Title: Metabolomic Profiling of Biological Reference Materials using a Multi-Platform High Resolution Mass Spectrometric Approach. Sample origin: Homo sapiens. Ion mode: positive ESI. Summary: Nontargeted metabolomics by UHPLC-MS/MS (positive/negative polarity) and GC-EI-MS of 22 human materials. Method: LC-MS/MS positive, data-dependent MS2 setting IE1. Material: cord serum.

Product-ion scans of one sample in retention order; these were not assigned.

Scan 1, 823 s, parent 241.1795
57.070=34
67.054=15
71.049=6
71.086=31
81.070=21
83.049=6
92.080=11
95.086=13
101.969=6
107.085=10
109.101=6
113.096=6
121.101=16
123.117=14
141.127=68
159.117=6
163.148=6
177.164=9
180.021=18
181.159=49
223.169=10
241.178=100

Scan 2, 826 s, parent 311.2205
57.070=13
67.054=16
81.070=24
83.086=13
93.070=14
95.086=28
99.081=14
105.070=15
109.101=15
111.081=19
119.086=19
133.101=21
137.096=16
149.096=13
163.112=17
177.127=16
237.112=15
247.206=15
257.191=17
275.201=77
293.211=100
311.219=71

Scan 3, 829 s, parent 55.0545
51.023=1
53.003=18
53.039=38
55.055=100

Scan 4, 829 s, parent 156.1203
72.937=2
77.042=10
87.062=3
93.037=5
105.073=100
113.963=2
114.965=2
115.094=2
121.068=3
123.084=3
133.104=34

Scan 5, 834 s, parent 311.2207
67.054=6
81.070=7
93.070=5
95.086=9
97.101=5
109.101=5
111.080=5
119.085=6
121.101=9
125.096=5
133.101=5
137.096=6
139.111=5
149.096=6
151.111=6
155.106=5
163.112=7
247.204=6
257.189=5
275.200=23
293.211=52
311.219=100

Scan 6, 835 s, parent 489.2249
184.073=5
250.253=3
251.256=3
277.216=3
294.242=4
395.290=18
417.272=100
453.249=21
489.225=3

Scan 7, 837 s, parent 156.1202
77.042=10
87.062=3
93.037=6
105.073=100
115.094=2
121.068=3
123.084=4
133.104=36

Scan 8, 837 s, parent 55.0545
50.258=1
53.003=18
53.039=35
55.055=100

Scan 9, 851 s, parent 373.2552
92.081=1
317.210=1
335.219=27
337.226=2
373.256=100

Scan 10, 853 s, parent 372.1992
276.229=2
277.214=5
294.243=14
312.253=10
330.217=3
334.237=16
336.222=100
336.261=5
372.195=69

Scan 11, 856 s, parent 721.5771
86.096=3
92.080=2
104.107=4
184.073=87
185.077=6
337.235=10
721.574=100

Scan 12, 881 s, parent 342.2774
55.055=2
57.070=3
69.070=3
71.086=2
83.086=3
86.096=7
95.086=2
125.000=3
184.073=100
256.263=4
262.253=49
263.257=5
264.268=2
301.141=10

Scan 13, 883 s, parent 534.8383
59.049=1
89.059=1
534.838=100

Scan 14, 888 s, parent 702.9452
86.096=3
184.073=100
185.077=4
702.946=15

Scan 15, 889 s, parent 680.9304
59.049=1
89.060=2
92.080=1
133.086=1
184.073=1
607.370=1
680.933=100

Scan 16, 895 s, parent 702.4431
78.049=2
86.096=3
184.073=100
185.077=15
702.444=43

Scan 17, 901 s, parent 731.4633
86.096=3
184.073=74
185.077=13
731.465=100

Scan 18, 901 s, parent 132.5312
79.997=4
86.096=7
88.004=10
88.022=2
89.002=71
97.010=9
98.007=100
100.014=4
101.011=6
107.013=12
110.026=6
112.018=2
115.964=3
117.959=20
118.968=7
119.030=2

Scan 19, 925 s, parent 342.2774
55.055=3
57.070=4
60.081=2
69.070=3
71.086=3
83.085=3
86.096=10
92.081=3
95.086=3
124.999=3
184.073=100
236.237=2
256.264=4
262.253=48
263.256=4
264.268=6

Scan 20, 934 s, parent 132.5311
79.996=5
86.097=6
88.004=7
88.021=3
89.002=81
97.010=8
98.007=100
100.014=3
101.011=4
107.012=13
110.026=4
115.964=3
117.959=21
118.967=7
119.031=4

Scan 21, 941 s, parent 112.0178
59.930=4
70.065=4
71.060=4
79.997=3
88.004=6
89.002=88
95.061=2
97.009=9
98.007=100
107.013=12
110.025=6

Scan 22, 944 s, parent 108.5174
67.054=50
68.050=77
80.050=50
81.045=45
82.065=100
86.006=98
95.012=73

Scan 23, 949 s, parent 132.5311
62.929=2
79.996=5
86.096=7
88.004=6
88.021=3
89.002=78
97.010=9
98.007=100
101.011=3
107.012=11
110.025=7
115.964=3
117.959=22
118.967=9
119.031=5
121.966=2

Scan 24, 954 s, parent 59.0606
54.300=3
54.755=3
59.061=100

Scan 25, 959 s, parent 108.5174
67.054=29
68.050=57
81.045=63
82.065=37
85.112=30
86.006=100

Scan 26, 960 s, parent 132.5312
62.929=2
79.997=4
86.096=7
88.004=7
88.022=2
89.002=70
97.010=12
98.007=100
100.014=3
101.011=3
107.012=11
110.025=3
112.018=3
115.964=2
117.960=20
118.967=6
119.031=4

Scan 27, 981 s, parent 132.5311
59.930=3
79.997=5
86.096=8
88.004=7
88.022=3
89.002=88
97.010=11
98.007=100
101.011=3
107.012=15
110.025=8
112.018=3
115.964=2
117.959=21
118.967=6
119.031=5

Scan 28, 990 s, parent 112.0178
59.930=5
70.065=6
71.060=5
79.997=3
85.076=3
88.004=7
89.002=84
95.060=3
97.010=5
98.007=100
107.013=13
110.025=6

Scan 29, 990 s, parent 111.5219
57.935=3
70.065=5
71.060=2
78.999=4
79.996=2
88.004=72
89.002=56
97.010=100
98.007=63
106.015=11
107.012=8
109.028=7

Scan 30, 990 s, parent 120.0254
92.081=61
93.045=100
102.091=82

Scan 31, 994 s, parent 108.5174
54.898=27
54.930=27
68.050=100
80.049=28
81.045=54
82.065=43
86.006=80
92.049=32

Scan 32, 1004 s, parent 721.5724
63.972=1
86.096=1
126.991=1
184.073=34
185.077=5
337.235=11
700.310=2
721.573=100

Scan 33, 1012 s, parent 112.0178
59.931=2
79.996=4
88.004=4
89.002=83
97.010=6
98.007=100
107.013=16
110.025=7

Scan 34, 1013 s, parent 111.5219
57.935=4
70.065=9
71.060=4
78.999=3
88.004=78
89.002=57
97.010=100
98.007=78
106.015=14
107.012=10
109.027=6

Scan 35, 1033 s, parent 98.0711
55.054=3
56.037=4
56.050=14
57.045=17
70.065=11
71.060=6
71.069=5
71.906=3
81.045=9
98.071=100

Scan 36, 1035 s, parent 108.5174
68.050=95
82.065=87
86.006=100

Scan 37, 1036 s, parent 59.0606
59.049=32
59.061=100
59.069=29

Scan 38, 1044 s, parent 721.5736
86.096=2
184.073=38
185.077=4
204.095=2
223.227=2
277.953=2
337.235=10
355.955=2
721.573=100

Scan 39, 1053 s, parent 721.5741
57.046=1
86.096=2
98.016=1
106.916=1
184.073=39
185.077=4
242.909=2
337.235=11
435.761=2
721.573=100

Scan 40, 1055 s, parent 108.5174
67.029=44
68.050=43
80.049=57
81.045=46
82.065=73
86.006=100

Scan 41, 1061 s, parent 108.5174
61.944=33
67.029=64
68.050=100
81.045=59
82.065=62

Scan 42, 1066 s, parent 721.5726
51.912=1
89.060=1
184.073=11
185.077=1
337.234=11
454.386=1
507.208=1
721.573=100

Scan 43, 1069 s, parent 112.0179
89.002=66
97.010=12
98.007=100
107.012=15
110.026=7

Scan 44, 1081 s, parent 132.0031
62.929=49
78.998=4
79.996=3
88.004=87
89.002=55
90.977=13
97.009=100
98.007=59
100.014=3
100.024=10
106.015=10
107.013=6
109.028=7
110.025=3
115.964=24
116.972=6
117.959=14
118.034=7
118.967=4
119.031=3
121.966=41
122.019=4

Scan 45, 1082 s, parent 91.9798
52.019=100
59.930=17
60.958=2
61.928=2
65.026=11
66.021=3
76.933=2
86.941=2
89.002=24
90.001=6

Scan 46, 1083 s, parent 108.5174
67.054=2
67.935=11
70.942=2
77.001=5
85.007=19
86.006=100
88.952=3
94.012=7
95.012=24
106.963=2

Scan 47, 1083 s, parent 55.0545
51.023=2
52.719=1
53.003=20
53.039=38
55.055=100

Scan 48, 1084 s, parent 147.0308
64.927=11
97.007=3
105.954=4
122.019=4
123.964=68
124.015=100
128.951=8
142.025=16
147.031=5

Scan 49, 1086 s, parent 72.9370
53.039=3
55.055=100
72.937=15

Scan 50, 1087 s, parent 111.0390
72.937=4
78.999=2
87.004=28
88.004=67
90.948=3
96.009=6
97.009=100
106.015=15
109.027=3

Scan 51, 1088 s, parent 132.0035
72.937=100
86.096=5
88.004=15
89.002=10
90.903=36
90.948=65
97.009=18
98.007=12
99.003=18
106.015=3
108.914=6
108.958=16
113.964=57
115.964=4
122.019=34
126.925=3

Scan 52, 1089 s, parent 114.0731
72.937=100
90.948=33
108.958=5

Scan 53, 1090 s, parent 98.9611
56.943=5
57.935=5
58.034=4
71.049=6
72.937=25
86.050=4
87.004=100
88.005=16
90.948=9
96.009=19
97.010=13

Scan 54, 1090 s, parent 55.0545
51.023=2
53.003=21
53.039=39
55.055=100

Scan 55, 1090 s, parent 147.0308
55.935=4
64.927=5
88.968=3
97.007=4
122.019=4
123.964=28
124.015=100
128.951=17
142.025=17
147.031=4

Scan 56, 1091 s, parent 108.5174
67.054=4
67.935=10
70.942=3
77.001=5
85.007=9
86.006=100
88.952=4
94.012=4
95.012=23

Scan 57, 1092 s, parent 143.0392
55.935=4
56.942=9
57.943=5
60.958=5
72.937=15
73.938=9
78.997=3
79.018=4
88.023=4
90.948=12
91.948=7
97.008=22
102.013=3
113.964=11
114.966=16
118.967=15
119.951=3
119.968=14
120.024=100
125.023=5
131.974=7
132.976=14

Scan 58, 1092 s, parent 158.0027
70.942=3
72.937=2
74.937=6
75.935=3
78.997=3
86.097=3
88.953=2
93.946=3
97.008=26
106.963=2
106.992=36
111.968=9
112.076=3
112.112=7
115.964=8
116.960=7
116.968=6
125.002=100
129.979=6
133.974=5
134.971=11
148.018=2

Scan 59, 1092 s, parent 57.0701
53.003=100

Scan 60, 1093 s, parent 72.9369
53.039=3
55.055=100
55.935=3
59.521=2
72.937=21

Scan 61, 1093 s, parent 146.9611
55.935=5
64.927=5
88.968=4
97.008=3
105.954=2
122.019=4
123.964=35
124.015=100
128.951=20
142.025=16
146.961=19

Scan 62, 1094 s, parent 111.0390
57.935=3
69.934=2
70.942=2
72.937=3
78.999=3
87.004=39
88.004=92
90.948=3
96.009=7
97.009=100
106.015=9
109.028=7

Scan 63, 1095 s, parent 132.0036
72.937=100
86.096=3
88.004=5
89.002=2
90.903=14
90.948=58
97.009=7
98.007=4
99.003=8
108.914=2
108.958=14
113.964=59
122.019=16
